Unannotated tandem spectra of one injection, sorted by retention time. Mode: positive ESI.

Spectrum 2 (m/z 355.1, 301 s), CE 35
ProductMz abundance
-------------------
267.0     100
284.9     13
339.1     4

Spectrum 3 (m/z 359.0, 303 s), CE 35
ProductMz abundance
-------------------
341.0     100
270.0     29
269.0     17
271.0     9
327.0     9
268.0     7
265.0     5
315.1     4
358.9     4
342.9     4
287.9     3

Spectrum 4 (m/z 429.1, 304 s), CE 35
ProductMz abundance
-------------------
341.0     100
358.5     8
410.9     6
319.1     5

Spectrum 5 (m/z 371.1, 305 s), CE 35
ProductMz abundance
-------------------
355.0     100
352.9     14

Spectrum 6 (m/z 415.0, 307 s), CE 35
ProductMz abundance
-------------------
327.0     100
344.9     11
396.8     10
399.1     4
344.2     4

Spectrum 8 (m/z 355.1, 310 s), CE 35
ProductMz abundance
-------------------
267.0     100
284.9     13
339.1     4

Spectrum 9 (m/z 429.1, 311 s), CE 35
ProductMz abundance
-------------------
341.1     100
358.7     6
318.9     5
358.1     5
410.9     5

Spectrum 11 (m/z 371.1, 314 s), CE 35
ProductMz abundance
-------------------
355.1     100
352.9     13
259.0     3

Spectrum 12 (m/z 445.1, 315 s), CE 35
ProductMz abundance
-------------------
429.0     100
341.1     20
426.9     11

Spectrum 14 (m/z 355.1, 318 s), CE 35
ProductMz abundance
-------------------
267.0     100
285.0     14
339.0     4

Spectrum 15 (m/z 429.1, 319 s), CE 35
ProductMz abundance
-------------------
341.1     100
358.5     12
410.8     7
319.0     7

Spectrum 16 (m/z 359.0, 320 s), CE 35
ProductMz abundance
-------------------
341.0     100
270.1     23
269.0     14
271.1     7
268.2     7
327.0     7
342.8     4
358.7     4
287.9     4

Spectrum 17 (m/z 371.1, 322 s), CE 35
ProductMz abundance
-------------------
355.1     100
352.9     12

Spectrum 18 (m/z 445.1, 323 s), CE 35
ProductMz abundance
-------------------
429.0     100
341.1     28
427.0     11

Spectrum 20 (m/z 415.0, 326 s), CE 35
ProductMz abundance
-------------------
327.0     100
396.9     9
344.8     9
398.9     4

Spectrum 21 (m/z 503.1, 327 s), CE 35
ProductMz abundance
-------------------
281.0     100
415.2     27
341.0     12
221.1     8
298.8     7
485.0     6
484.4     4

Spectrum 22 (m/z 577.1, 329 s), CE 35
ProductMz abundance
-------------------
355.1     100
221.1     91
281.0     74
415.1     52
558.5     39
559.2     25
267.0     24
488.6     17
556.7     16
521.8     15
531.0     13
341.1     10
540.9     10
489.2     10
483.0     9
265.1     9
268.9     9
451.3     9
513.9     9
546.2     8
549.3     7
278.9     7

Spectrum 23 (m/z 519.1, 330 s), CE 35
ProductMz abundance
-------------------
281.0     100
502.9     82
500.9     47
473.0     13
519.0     10
456.3     7
345.3     7
500.2     6
221.3     6
482.9     6
298.8     5
446.0     5
489.3     5
415.3     4
498.9     4
503.8     4
341.0     3
393.0     3
490.6     3
460.0     3
466.7     3
429.3     3

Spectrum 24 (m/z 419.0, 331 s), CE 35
ProductMz abundance
-------------------
401.2     100
400.4     31
330.0     23
403.0     23
329.1     16
331.0     12
418.9     7
328.0     7
399.0     5
372.3     5
374.9     4
382.9     4
402.3     4
351.0     4
344.9     4
347.9     3
373.1     3
377.4     3

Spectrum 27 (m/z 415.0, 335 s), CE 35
ProductMz abundance
-------------------
327.0     100
344.7     12
396.9     8
399.2     4

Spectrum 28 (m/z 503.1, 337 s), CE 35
ProductMz abundance
-------------------
281.0     100
415.1     24
341.2     10
298.6     9
221.1     7
484.9     6
265.0     4

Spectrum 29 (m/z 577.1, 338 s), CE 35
ProductMz abundance
-------------------
221.2     100
558.8     90
355.3     83
281.0     82
415.0     71
354.6     42
267.0     39
488.9     34
540.7     30
265.3     27
279.1     19
547.4     15
500.6     13
282.8     13
517.8     12
556.9     12
381.8     12
401.0     9
432.5     9
238.4     8
457.0     7
560.6     7

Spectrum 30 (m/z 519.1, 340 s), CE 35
ProductMz abundance
-------------------
281.1     100
503.0     36
501.0     19
502.3     15
298.6     12
221.2     10
472.8     6
500.3     6
519.0     5
415.1     5
490.1     5
425.6     3
392.9     3
461.2     3

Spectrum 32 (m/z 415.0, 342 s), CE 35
ProductMz abundance
-------------------
327.0     100
396.9     10
344.8     9
399.1     5

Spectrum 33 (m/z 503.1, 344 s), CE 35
ProductMz abundance
-------------------
281.1     100
415.0     24
221.1     9
341.1     8
299.0     5
484.8     5
456.9     3

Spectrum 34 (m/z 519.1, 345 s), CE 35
ProductMz abundance
-------------------
281.1     100
503.0     61
501.0     43
298.7     13
473.0     11
414.9     8
445.7     7
221.1     6
383.1     5
474.9     5
483.0     4
296.1     4
472.3     4
295.4     3
404.8     3

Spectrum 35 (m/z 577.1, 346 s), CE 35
ProductMz abundance
-------------------
221.1     100
355.1     96
558.8     91
281.2     67
415.0     64
266.9     41
540.9     24
489.0     21
401.2     15
559.7     14
431.0     14
577.0     11
518.0     10
249.1     9
298.8     9
505.9     9
445.2     7
505.1     6
327.0     5
518.7     5
530.5     5
343.1     4

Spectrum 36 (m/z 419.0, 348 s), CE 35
ProductMz abundance
-------------------
401.1     100
400.5     38
403.1     29
330.0     28
330.9     18
329.1     13
328.1     10
402.0     7
382.8     6
418.7     6
398.9     5
283.0     4
391.1     4
386.9     4
372.4     3

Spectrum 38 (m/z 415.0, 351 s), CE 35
ProductMz abundance
-------------------
327.0     100
344.7     12
396.8     11
399.1     4

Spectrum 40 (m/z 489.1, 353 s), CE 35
ProductMz abundance
-------------------
401.0     100
470.9     17
418.4     4

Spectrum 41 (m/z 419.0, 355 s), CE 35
ProductMz abundance
-------------------
401.0     100
403.1     24
330.1     20
372.9     11
329.0     10
383.0     6
398.8     5
402.0     4
331.1     4
327.9     4
356.8     4
350.6     3
348.0     3

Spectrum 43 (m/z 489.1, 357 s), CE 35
ProductMz abundance
-------------------
401.0     100
471.0     14

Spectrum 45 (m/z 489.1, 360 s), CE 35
ProductMz abundance
-------------------
401.0     100
470.9     14
442.6     4

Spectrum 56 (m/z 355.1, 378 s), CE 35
ProductMz abundance
-------------------
267.0     100
284.8     13
339.0     4
337.0     3

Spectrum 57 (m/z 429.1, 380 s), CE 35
ProductMz abundance
-------------------
341.1     100
358.4     7
318.9     5
411.0     4

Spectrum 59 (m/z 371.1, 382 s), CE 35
ProductMz abundance
-------------------
355.1     100
352.9     13

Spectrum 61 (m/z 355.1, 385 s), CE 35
ProductMz abundance
-------------------
267.0     100
284.8     13
339.2     4

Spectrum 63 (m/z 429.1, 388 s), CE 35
ProductMz abundance
-------------------
341.0     100
358.8     7
319.0     6
411.0     5

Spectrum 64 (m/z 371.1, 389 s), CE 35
ProductMz abundance
-------------------
355.1     100
352.9     12

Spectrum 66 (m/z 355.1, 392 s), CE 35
ProductMz abundance
-------------------
267.0     100
284.9     14
339.1     3

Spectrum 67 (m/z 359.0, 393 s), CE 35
ProductMz abundance
-------------------
341.0     100
270.0     22
269.0     17
327.0     12
271.0     10
268.1     8
358.8     7
286.9     6
342.2     5
288.0     3

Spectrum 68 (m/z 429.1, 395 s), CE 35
ProductMz abundance
-------------------
341.1     100
358.5     9
319.0     5
410.7     5

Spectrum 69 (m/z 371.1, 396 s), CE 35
ProductMz abundance
-------------------
355.1     100
352.8     12
282.1     3

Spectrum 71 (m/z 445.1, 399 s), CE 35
ProductMz abundance
-------------------
429.0     100
341.0     19
426.8     7

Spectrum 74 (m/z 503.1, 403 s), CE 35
ProductMz abundance
-------------------
281.1     100
415.1     29
341.0     8
221.2     6
298.6     5
484.8     4
265.1     3
297.7     3

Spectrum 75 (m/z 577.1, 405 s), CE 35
ProductMz abundance
-------------------
221.0     100
355.0     91
415.0     90
281.2     46
559.0     28
267.1     21
488.8     20
558.3     16
265.0     15
248.9     13
530.7     12
295.1     11
376.9     10
541.4     9
401.4     8
250.8     8
477.2     6
466.9     5
458.2     4
402.2     4
455.0     4
538.9     4

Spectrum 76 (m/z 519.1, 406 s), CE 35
ProductMz abundance
-------------------
281.1     100
503.0     94
501.0     14
500.0     8
298.9     6
429.1     6
415.1     4
265.0     3
221.1     3
241.9     3

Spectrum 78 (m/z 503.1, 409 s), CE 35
ProductMz abundance
-------------------
281.1     100
415.0     21
341.0     11
221.0     9
265.0     4
298.8     3

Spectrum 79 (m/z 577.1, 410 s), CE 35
ProductMz abundance
-------------------
355.0     100
281.1     91
415.1     54
221.1     53
267.0     21
489.0     18
489.6     10
298.9     8
530.9     8
559.0     7
401.1     7
269.3     6
451.9     5
284.9     5
540.7     5
357.5     5
264.6     4
428.9     4

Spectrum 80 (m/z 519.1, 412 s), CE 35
ProductMz abundance
-------------------
281.0     100
503.1     59
501.1     9
221.2     8
298.0     7
415.1     7
423.4     4
296.6     4
457.0     4
265.4     4
519.2     3
355.1     3

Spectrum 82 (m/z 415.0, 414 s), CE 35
ProductMz abundance
-------------------
327.0     100
344.9     10
399.2     4

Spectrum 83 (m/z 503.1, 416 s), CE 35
ProductMz abundance
-------------------
281.0     100
415.0     28
298.8     10
341.1     9
221.0     7
327.2     3

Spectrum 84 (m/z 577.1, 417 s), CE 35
ProductMz abundance
-------------------
221.1     100
355.2     85
281.1     79
489.0     51
415.1     41
267.0     14
401.3     11
207.2     9
326.9     6
496.8     5
294.5     5
577.1     5
379.3     5
515.1     5
344.4     5
541.3     4

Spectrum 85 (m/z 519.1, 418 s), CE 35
ProductMz abundance
-------------------
281.0     100
502.9     60
414.9     7
298.7     5
265.3     3

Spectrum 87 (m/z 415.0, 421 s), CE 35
ProductMz abundance
-------------------
327.0     100
344.8     7
399.0     4

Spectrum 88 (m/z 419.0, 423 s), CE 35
ProductMz abundance
-------------------
401.0     100
403.2     26
330.0     23
329.0     16
331.0     7
402.4     6
328.0     4

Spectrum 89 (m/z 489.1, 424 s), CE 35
ProductMz abundance
-------------------
401.0     100
417.5     3

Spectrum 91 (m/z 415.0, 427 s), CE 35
ProductMz abundance
-------------------
327.1     100
344.6     12
399.1     4

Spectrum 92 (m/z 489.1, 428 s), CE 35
ProductMz abundance
-------------------
401.0     100
470.2     4
471.2     3

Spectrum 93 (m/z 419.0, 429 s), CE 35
ProductMz abundance
-------------------
401.0     100
330.0     35
403.1     30
329.1     25
331.1     22
347.2     5
328.1     5
402.0     4
389.0     3
395.2     3
327.4     3

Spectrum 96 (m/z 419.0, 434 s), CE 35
ProductMz abundance
-------------------
401.0     100
402.9     32
330.0     20
330.9     8
329.0     8
327.9     7
347.1     5
401.8     3

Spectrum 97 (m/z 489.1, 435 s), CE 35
ProductMz abundance
-------------------
401.0     100
470.8     7

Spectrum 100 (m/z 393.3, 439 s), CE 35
ProductMz abundance
-------------------
375.1     100
376.0     34
357.1     20
281.2     17
305.2     14
308.9     13
374.5     11
347.2     11
377.3     11
256.0     8
317.2     8
353.1     8
321.3     7
308.0     6
351.7     6
348.0     6
263.0     5
348.8     5
134.2     5
340.6     4
330.0     4
215.4     4

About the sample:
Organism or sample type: Homo sapiens
MS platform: Thermo LTQ XL
Sample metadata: material: sweat; treatment: exercise on treadmill; fraction: gel slice B; method: gel loaded with 2ug_Protein; chromatography: Reversed phase; Easy-Spray PepMap 50µm x 150µm, 100Å, 2µm
Dataset: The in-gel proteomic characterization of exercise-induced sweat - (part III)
